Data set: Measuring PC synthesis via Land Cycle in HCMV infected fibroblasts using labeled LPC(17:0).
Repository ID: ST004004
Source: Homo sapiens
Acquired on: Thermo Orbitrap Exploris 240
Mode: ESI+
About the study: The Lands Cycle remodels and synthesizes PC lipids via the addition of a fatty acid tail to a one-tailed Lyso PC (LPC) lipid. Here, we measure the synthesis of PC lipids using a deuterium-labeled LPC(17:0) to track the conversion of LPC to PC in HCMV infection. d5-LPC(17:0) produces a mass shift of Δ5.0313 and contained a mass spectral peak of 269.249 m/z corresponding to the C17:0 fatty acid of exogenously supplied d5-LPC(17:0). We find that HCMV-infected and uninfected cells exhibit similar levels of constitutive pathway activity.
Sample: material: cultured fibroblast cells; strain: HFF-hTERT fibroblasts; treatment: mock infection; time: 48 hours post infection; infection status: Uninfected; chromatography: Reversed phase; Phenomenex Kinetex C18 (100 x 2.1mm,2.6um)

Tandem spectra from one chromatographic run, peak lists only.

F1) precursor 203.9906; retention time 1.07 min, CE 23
strong (>30%): 203.990
medium (5-30%): 48.012 82.114 88.978 111.997 116.127

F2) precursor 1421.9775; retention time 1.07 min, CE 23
strong (>30%): 1421.977
medium (5-30%): 170.849 226.737 801.477 859.775 927.967 969.228

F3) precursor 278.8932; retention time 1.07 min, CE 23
strong (>30%): 76.030 195.022

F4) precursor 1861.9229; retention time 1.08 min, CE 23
strong (>30%): 236.422 245.976 247.057 252.844 273.296 281.295 399.970 402.519 435.656 449.255 494.471 560.415 609.303 639.205 761.248 813.159 813.256 910.415

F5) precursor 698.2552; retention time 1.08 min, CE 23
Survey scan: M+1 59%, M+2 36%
strong (>30%): 77.021 84.100 88.978 112.035 365.398 486.717 590.352

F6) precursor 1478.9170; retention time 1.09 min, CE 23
strong (>30%): 162.958 185.847 272.146 345.352 572.643 991.286

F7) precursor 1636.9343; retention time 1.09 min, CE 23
strong (>30%): 152.304 153.178 160.604 170.878 365.131 494.262 670.869 1113.602 1178.015

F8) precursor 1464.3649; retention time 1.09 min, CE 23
strong (>30%): 180.023 185.898 1207.824 1208.798

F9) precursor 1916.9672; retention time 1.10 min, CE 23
strong (>30%): 295.809 325.540 346.159 355.394 367.374 477.027 494.085 612.828 620.848 692.891 765.115 797.541 831.347 1187.566 1207.777

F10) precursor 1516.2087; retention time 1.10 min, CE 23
strong (>30%): 155.547 186.721 302.963 426.801 501.037 618.301 640.522 1027.149 1087.756 1107.216

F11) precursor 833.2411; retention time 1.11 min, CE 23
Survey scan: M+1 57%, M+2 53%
strong (>30%): 299.062 355.071 356.071 357.070
medium (5-30%): 106.137 146.868 221.085 239.095 392.723 402.993 429.088 463.049 585.958 724.575 738.767

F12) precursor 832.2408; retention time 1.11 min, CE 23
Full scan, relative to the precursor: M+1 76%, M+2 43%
strong (>30%): 355.070
medium (5-30%): 94.066 111.954 221.085 227.991 239.095 281.052 299.063 359.026 415.038 429.090 761.874

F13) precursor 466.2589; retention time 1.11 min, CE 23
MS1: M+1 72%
strong (>30%): 52.657 58.230 63.345 76.329 90.586 91.495 102.204 109.613 120.600 138.703 174.643 204.867 318.605 331.503 393.950 421.714

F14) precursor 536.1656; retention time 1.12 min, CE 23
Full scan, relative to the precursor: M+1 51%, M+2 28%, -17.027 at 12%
strong (>30%): 299.062 415.039 503.108
medium (5-30%): 57.045 57.905 160.062 258.819 281.051 374.009 405.906 413.129 443.783 516.268

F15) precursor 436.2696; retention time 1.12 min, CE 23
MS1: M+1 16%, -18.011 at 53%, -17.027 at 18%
strong (>30%): 55.065 142.903 159.113 224.139 250.023 333.359 358.435

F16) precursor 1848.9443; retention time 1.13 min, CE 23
strong (>30%): 195.417 203.160 363.124 444.776 587.682 968.018 993.139 1101.026 1582.186

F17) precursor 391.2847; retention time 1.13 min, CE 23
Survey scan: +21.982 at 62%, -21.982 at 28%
strong (>30%): 63.216 84.707 110.485 150.386 155.714 162.251 165.155 243.832

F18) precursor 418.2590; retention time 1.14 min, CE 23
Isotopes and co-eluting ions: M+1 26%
strong (>30%): 56.947 58.889 78.942 141.951 202.065 206.209 209.047 411.421

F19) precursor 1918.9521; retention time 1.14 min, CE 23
strong (>30%): 235.355 322.965 384.817 473.929 617.481 716.631 1359.750 1444.800

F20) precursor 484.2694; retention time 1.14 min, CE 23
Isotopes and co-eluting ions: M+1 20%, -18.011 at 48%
strong (>30%): 113.972 164.856 202.065 339.045 343.149 403.260 476.173 484.276
medium (5-30%): 99.047 130.831

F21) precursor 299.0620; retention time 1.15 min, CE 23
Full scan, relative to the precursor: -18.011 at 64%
strong (>30%): 91.965 159.802 273.079 281.051 299.062

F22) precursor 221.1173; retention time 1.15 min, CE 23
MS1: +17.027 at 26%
strong (>30%): 221.117
medium (5-30%): 90.971 90.977 202.066
weak (<5%): 49.942 50.914 86.026 114.951 151.082

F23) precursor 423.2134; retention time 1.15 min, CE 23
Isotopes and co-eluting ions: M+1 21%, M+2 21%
strong (>30%): 423.214
medium (5-30%): 88.978 107.917 156.911 160.048 228.814

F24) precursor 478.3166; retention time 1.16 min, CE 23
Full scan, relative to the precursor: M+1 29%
strong (>30%): 75.950 102.033 124.881 131.048 158.087 304.783

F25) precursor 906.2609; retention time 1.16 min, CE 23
strong (>30%): 136.819 239.095 295.104 314.892 355.071 417.666 429.088 492.184 843.121

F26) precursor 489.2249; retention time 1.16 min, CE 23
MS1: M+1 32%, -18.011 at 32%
strong (>30%): 489.225
medium (5-30%): 64.086 112.081 179.122 418.996 455.346 482.053

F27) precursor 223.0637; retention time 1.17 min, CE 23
strong (>30%): 223.064
medium (5-30%): 50.897 102.930

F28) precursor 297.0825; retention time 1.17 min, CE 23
strong (>30%): 50.938 88.960 189.825 195.196

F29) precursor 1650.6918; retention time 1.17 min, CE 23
strong (>30%): 165.860 175.977 198.194 202.531 204.849 213.719 242.144 250.356 278.335 305.589 470.927 546.870 831.520

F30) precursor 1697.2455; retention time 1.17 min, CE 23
strong (>30%): 226.149 243.884 813.765 956.746 1044.147 1303.813 1362.949

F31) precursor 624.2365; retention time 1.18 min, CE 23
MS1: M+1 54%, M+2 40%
strong (>30%): 75.888 88.978 239.095 287.775 315.122 391.335 449.443 455.014 574.404

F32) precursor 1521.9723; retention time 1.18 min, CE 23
strong (>30%): 1521.978
medium (5-30%): 163.392 172.711 194.482 197.618 223.421 362.555 393.777 408.901 463.025 465.614 612.320 852.445 1165.883 1270.806 1510.450

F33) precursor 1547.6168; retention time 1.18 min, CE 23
strong (>30%): 150.286 151.776 237.742 259.924 284.435 520.924 558.359 1080.184 1397.118

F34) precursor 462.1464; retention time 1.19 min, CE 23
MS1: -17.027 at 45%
strong (>30%): 53.940 72.992 77.011 103.903 152.896 187.956 191.913 278.143

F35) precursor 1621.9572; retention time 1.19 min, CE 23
strong (>30%): 1621.971
medium (5-30%): 151.197 153.955 170.753 235.589 314.922 324.907 345.690 398.777 743.737 1162.170

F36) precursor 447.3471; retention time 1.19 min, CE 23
strong (>30%): 114.870 294.715 299.985 329.075 370.904

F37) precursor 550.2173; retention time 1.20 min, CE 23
strong (>30%): 82.916 109.015 116.875 126.053 160.092 278.949 422.026 485.346

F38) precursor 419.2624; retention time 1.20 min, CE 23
strong (>30%): 59.056 62.008 185.240 257.152

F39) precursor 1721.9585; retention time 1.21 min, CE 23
strong (>30%): 1721.951
medium (5-30%): 214.954 284.106 305.567 306.616 409.108 435.870 667.500 734.246

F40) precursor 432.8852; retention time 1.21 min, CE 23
strong (>30%): 159.852 183.012 322.748 349.284 410.264

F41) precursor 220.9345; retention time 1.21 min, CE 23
strong (>30%): 90.977
medium (5-30%): 66.535 66.709 76.296 78.753 81.862 82.366 86.588 90.858 102.150 105.331

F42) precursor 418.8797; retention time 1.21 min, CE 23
strong (>30%): 68.994 112.039 118.132 328.095 334.792 401.786

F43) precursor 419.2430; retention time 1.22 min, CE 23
strong (>30%): 58.336 59.412 65.128 71.572 82.804 83.688 86.858 97.182 118.301 121.836 123.073 125.404 140.663 156.227 186.380 266.479

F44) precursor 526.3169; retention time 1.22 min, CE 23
strong (>30%): 56.945 156.850 187.813 225.981 264.806 494.790

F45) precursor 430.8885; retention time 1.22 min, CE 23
strong (>30%): 175.125 184.239 212.872 359.028 360.029 361.028

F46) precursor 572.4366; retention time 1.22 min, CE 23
strong (>30%): 109.862 120.876 127.004 183.067 196.916 451.168 559.923 568.551

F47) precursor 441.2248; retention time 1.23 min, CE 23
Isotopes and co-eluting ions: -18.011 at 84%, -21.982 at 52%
strong (>30%): 441.225
weak (<5%): 50.998 74.987 212.186 274.001 389.975 392.991

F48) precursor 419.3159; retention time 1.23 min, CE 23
strong (>30%): 156.982 196.944 202.066 252.229

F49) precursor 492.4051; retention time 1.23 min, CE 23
strong (>30%): 53.267 71.660 101.840 102.581 107.598 182.466

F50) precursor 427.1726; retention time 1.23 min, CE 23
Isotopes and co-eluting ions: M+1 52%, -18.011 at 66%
strong (>30%): 427.171
medium (5-30%): 68.883 90.112 238.955 358.847

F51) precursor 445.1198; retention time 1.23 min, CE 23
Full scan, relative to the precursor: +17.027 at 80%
strong (>30%): 52.023 76.931 127.105 159.148 200.988 315.715 341.017 359.029

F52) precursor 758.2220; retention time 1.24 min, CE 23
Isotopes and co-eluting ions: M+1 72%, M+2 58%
strong (>30%): 299.062 355.070 359.028 415.037 429.089 503.107
medium (5-30%): 149.045 167.056 221.085 225.043 239.095 281.052 295.104 341.019 758.220
weak (<5%): 359.053 369.123 503.152 635.872 645.823

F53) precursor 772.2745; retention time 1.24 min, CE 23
strong (>30%): 86.064 154.854 177.852 219.881 221.084 228.779 311.343 333.104 417.303

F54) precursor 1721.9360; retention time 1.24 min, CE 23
strong (>30%): 153.251 225.230 228.936 286.106 298.765 429.167 462.777 471.852 511.351 582.525 1325.503

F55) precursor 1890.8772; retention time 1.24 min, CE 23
strong (>30%): 224.894 238.971 272.121 292.817 340.681 436.832 521.363 1373.076 1497.939 1545.958 1717.214

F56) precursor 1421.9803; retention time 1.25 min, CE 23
strong (>30%): 1421.978
medium (5-30%): 324.734 388.905 479.513 561.879 623.663 726.939 764.429

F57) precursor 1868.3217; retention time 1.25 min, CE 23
strong (>30%): 150.410 153.275 191.370 241.703 254.694 525.667 526.991 742.434 820.392 1772.251

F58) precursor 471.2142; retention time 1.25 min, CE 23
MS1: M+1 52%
strong (>30%): 471.213
medium (5-30%): 125.949 203.071 223.225 334.983 361.077 388.020 404.363

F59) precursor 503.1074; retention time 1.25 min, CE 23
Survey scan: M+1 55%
strong (>30%): 167.055 281.052 299.062 415.035
medium (5-30%): 64.054 141.177 166.032 181.097 248.845 341.020

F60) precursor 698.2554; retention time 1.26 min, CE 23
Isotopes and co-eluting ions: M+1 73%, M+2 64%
strong (>30%): 88.978 221.084 239.095 295.103 369.122
medium (5-30%): 328.931 530.762 662.880
